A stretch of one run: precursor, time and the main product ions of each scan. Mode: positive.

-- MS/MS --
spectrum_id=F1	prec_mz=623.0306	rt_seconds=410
mass/charge  norm. int.
   623.0306        1000
   540.0057         616
   393.9709         321
   477.9877         294
   558.0159         245
   475.9933         224
   455.9872         211
   413.9782         209
   331.9549         202
   415.9715         193
   289.9413         160
   351.9609         159
   353.9580         110
   269.9385         103
   291.9424          91
   333.9493          81

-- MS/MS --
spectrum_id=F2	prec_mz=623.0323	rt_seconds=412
mass/charge  norm. int.
   623.0319        1000
   540.0068         746
   477.9892         368
   393.9717         361
   331.9538         302
   455.9893         295
   413.9791         281
   558.0184         269
   475.9933         245
   415.9731         208
   289.9422         174
   351.9593         132
   125.9920         125
   290.9276         117
   269.9383         100

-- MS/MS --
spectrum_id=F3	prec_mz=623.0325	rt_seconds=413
mass/charge  norm. int.
   623.0330        1000
   540.0076         772
   477.9897         436
   393.9698         434
   475.9917         311
   413.9765         300
   558.0167         294
   331.9532         242
   455.9879         234
   415.9740         165
   351.9584         159
   289.9421         157
   353.9551         134
   541.0097         124
   290.9278         121
   457.9831         112
   329.9579         108
   291.9387         108
   125.9919          90
   274.9326          89

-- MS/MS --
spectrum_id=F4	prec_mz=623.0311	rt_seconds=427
mass/charge  norm. int.
   623.0333        1000
   540.0058         685
   477.9881         376
   393.9713         354
   558.0178         281
   475.9949         276
   455.9884         226
   331.9530         221
   413.9777         220
   351.9601         144
   289.9452         131
   541.0093         122
   333.9466         109
   415.9713         109
   290.9276          96
   269.9373          95

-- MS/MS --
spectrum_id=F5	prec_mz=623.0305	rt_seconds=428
mass/charge  norm. int.
   623.0318        1000
   540.0060         727
   393.9708         393
   477.9895         357
   455.9865         286
   331.9536         239
   475.9959         237
   558.0172         235
   415.9731         175
   413.9770         173
   125.9927         155
   289.9441         151
   353.9547         121
   291.9377         111
   287.9467         104

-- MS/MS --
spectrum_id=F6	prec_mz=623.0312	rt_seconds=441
mass/charge  norm. int.
   623.0334        1000
   540.0076         715
   477.9890         394
   393.9718         356
   475.9939         279
   558.0177         231
   413.9781         191
   455.9856         176
   351.9604         172
   125.9915         166
   331.9535         164
   415.9706         142
   289.9433         131
   291.9390         125

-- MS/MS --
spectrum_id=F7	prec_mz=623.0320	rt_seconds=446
mass/charge  norm. int.
   623.0314        1000
   540.0059         758
   477.9883         461
   393.9703         378
   475.9923         338
   455.9875         266
   331.9545         255
   558.0171         251
   415.9725         225
   413.9777         219
   351.9606         180
   125.9915         146
   289.9418         142
   269.9358         128
   290.9259         103

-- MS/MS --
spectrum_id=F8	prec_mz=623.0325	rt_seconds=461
mass/charge  norm. int.
   623.0305        1000
   540.0080         873
   477.9904         369
   393.9727         363
   475.9942         348
   331.9541         318
   558.0172         290
   455.9879         270
   413.9785         254
   415.9726         212
   351.9597         195
   289.9440         178
   269.9374         164
   287.9492         109
   125.9925          97

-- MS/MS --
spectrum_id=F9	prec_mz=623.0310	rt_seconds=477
mass/charge  norm. int.
   623.0308        1000
   540.0043         791
   477.9889         470
   393.9709         365
   475.9942         336
   558.0175         299
   413.9771         259
   331.9554         241
   455.9883         228
   289.9449         203
   351.9626         196
   415.9717         175
   291.9378         164
   311.9490         137
   267.9402         126
   125.9908         108

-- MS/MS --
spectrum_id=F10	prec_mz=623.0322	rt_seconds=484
mass/charge  norm. int.
   623.0309        1000
   540.0063         741
   477.9899         398
   393.9698         355
   455.9873         308
   558.0181         284
   331.9544         276
   475.9915         257
   413.9764         250
   415.9738         200
   351.9603         151
   291.9402         135

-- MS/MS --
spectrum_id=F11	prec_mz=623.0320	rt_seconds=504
mass/charge  norm. int.
   623.0298        1000
   540.0054         601
   477.9884         392
   393.9706         338
   475.9952         199
   558.0166         197
   455.9863         194
   415.9741         179
   413.9759         174
   351.9590         163
   331.9535         148
   329.9583         124
   289.9433         114

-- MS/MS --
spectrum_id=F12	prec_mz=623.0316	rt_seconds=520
mass/charge  norm. int.
   623.0298        1000
   540.0079         741
   477.9896         444
   393.9728         335
   331.9536         268
   475.9936         252
   558.0168         242
   455.9891         235
   413.9770         233
   415.9714         186
   351.9594         174
   289.9427         151
   311.9477         137

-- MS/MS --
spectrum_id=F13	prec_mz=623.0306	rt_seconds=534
mass/charge  norm. int.
   623.0317        1000
   540.0067         788
   477.9892         441
   475.9935         410
   393.9706         390
   558.0163         364
   455.9861         335
   415.9746         290
   413.9766         289
   331.9552         281
   351.9591         178
   269.9371         170
   290.9270         158
   289.9444         156
   291.9373         127
   125.9914         121

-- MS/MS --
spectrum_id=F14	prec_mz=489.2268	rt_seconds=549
mass/charge  norm. int.
   105.0700        1000
   119.0489         111
   106.0737         103
   249.1121          95
   489.2275          51
   121.0648          41

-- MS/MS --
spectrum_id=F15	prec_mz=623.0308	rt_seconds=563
mass/charge  norm. int.
   623.0318        1000
   540.0068         774
   477.9903         402
   393.9700         384
   475.9930         339
   331.9545         275
   558.0155         263
   289.9423         223
   413.9773         212
   455.9846         185
   415.9717         184
   351.9597         160
   269.9368         144
   291.9396         123
   125.9910         119
   290.9297         110
   373.9654         108
   541.0070         104
   248.9792          95
   287.9463          87

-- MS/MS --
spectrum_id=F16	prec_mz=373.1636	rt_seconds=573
mass/charge  norm. int.
   119.0495        1000
   292.2029         677
   209.1288         668
   302.1859         474
   275.1758         345
   218.1290         299
   293.1868         258
   208.1451         224
   126.0546         127

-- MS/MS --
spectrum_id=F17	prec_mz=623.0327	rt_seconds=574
mass/charge  norm. int.
   623.0302        1000
   540.0050         699
   477.9897         370
   393.9712         332
   475.9949         297
   331.9543         262
   455.9890         229
   413.9783         225
   415.9739         200
   558.0174         180
   289.9430         174
   125.9924         159
   351.9617         129

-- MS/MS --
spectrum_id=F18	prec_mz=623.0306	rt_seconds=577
mass/charge  norm. int.
   623.0323        1000
   540.0052         657
   393.9691         339
   477.9891         337
   455.9881         295
   558.0146         267
   475.9925         235
   413.9774         220
   331.9541         178
   415.9724         161
   351.9604         130
   289.9435         120
   269.9359         113
   291.9394         112
   290.9270         110
   287.9464          98
   125.9924          81

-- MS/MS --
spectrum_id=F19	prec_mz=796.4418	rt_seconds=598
mass/charge  norm. int.
   453.1736        1000
   409.1748         593
   454.1760         197
   410.1783         110
   281.1013          62
   367.1373          49

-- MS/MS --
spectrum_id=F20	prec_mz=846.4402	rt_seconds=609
mass/charge  norm. int.
   119.0855        1000
   415.2108         490
   437.1931         319
   135.0805         313
   432.2373         239
   416.2141         109
   281.1386         104
   120.0890          91
   433.2419          59
   147.0652          45
   129.0544          43
   136.0844          32

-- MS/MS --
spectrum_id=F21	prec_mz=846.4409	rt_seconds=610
mass/charge  norm. int.
   119.0855        1000
   415.2107         497
   135.0804         312
   437.1931         307
   432.2380         202
   416.2147         108
   281.1376          92
   120.0889          85
   433.2400          63
   147.0649          59
   129.0546          54
   136.0837          34

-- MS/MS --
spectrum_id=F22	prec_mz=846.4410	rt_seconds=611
mass/charge  norm. int.
   119.0856        1000
   415.2116         388
   135.0804         320
   437.1942         261
   432.2372         206
   416.2130         113
   281.1385          90
   120.0892          84
   433.2394          56
   147.0654          47
   129.0547          37
   136.0838          29

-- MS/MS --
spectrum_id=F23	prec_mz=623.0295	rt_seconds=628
mass/charge  norm. int.
   623.0326        1000
   540.0055         784
   477.9902         404
   393.9727         385
   475.9925         328
   455.9861         249
   415.9742         207
   558.0162         204
   413.9777         183
   331.9538         178
   289.9433         135
   125.9918         111

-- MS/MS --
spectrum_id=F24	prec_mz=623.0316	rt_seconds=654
mass/charge  norm. int.
   623.0336        1000
   540.0055         812
   477.9907         471
   393.9709         418
   475.9928         382
   331.9533         364
   413.9759         356
   455.9882         310
   558.0201         296
   415.9745         280
   289.9425         227
   125.9910         184
   269.9359         167
   351.9609         163
   291.9381         157
   290.9274         140
   333.9509         124
   541.0089         123
   311.9472         117
   353.9552         108
   267.9416          96

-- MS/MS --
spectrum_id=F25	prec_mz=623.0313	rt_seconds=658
mass/charge  norm. int.
   623.0303        1000
   540.0059         880
   281.0993         462
   477.9910         446
   393.9718         435
   558.0154         357
   475.9951         355
   455.9885         342
   367.1374         310
   331.9522         228
   195.0629         217
   351.9600         215
   415.9706         189
   289.9438         188
   269.9362         185
   290.9272         179
   291.9379         164
   413.9764         162
   125.9911         157

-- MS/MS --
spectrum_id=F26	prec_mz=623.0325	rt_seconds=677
mass/charge  norm. int.
   623.0310        1000
   540.0064         802
   477.9914         512
   393.9697         409
   475.9942         338
   558.0174         314
   331.9537         298
   415.9714         266
   455.9872         252
   413.9771         231
   351.9600         188
   289.9450         154
   125.9913         143
   290.9262         138
   291.9385         128
   269.9380         120
   329.9578         112
   287.9464         102
   274.9309          94

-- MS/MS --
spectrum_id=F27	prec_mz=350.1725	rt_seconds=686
mass/charge  norm. int.
   136.0525        1000
   124.1124         396
   350.1721         355
   138.0494         180
   256.1540          74
   125.1157          53
   123.1186          51

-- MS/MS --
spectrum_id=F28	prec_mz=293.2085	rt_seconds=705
mass/charge  norm. int.
   293.2085        1000
   221.1158         114
   161.0962          60
   203.1086          49

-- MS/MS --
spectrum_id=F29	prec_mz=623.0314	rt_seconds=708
mass/charge  norm. int.
   623.0307        1000
   540.0054         644
   393.9701         405
   477.9883         326
   475.9917         303
   558.0173         261
   455.9876         223
   331.9546         197
   415.9705         191
   413.9771         178
   289.9422         173
   351.9593         141

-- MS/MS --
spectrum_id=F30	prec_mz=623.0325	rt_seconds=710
mass/charge  norm. int.
   623.0322        1000
   540.0079         673
   393.9717         393
   477.9920         362
   331.9525         258
   475.9945         243
   455.9869         199
   558.0193         190
   413.9754         170
   289.9442         161
   351.9601         133
   415.9749         127
   291.9386         125

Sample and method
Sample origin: Burkholderia cenocepacia
MS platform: impact II
This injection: medium: M9 minimal medium; strain: J2315; extract: ethyl acetate; method: positive mode, impact II
Data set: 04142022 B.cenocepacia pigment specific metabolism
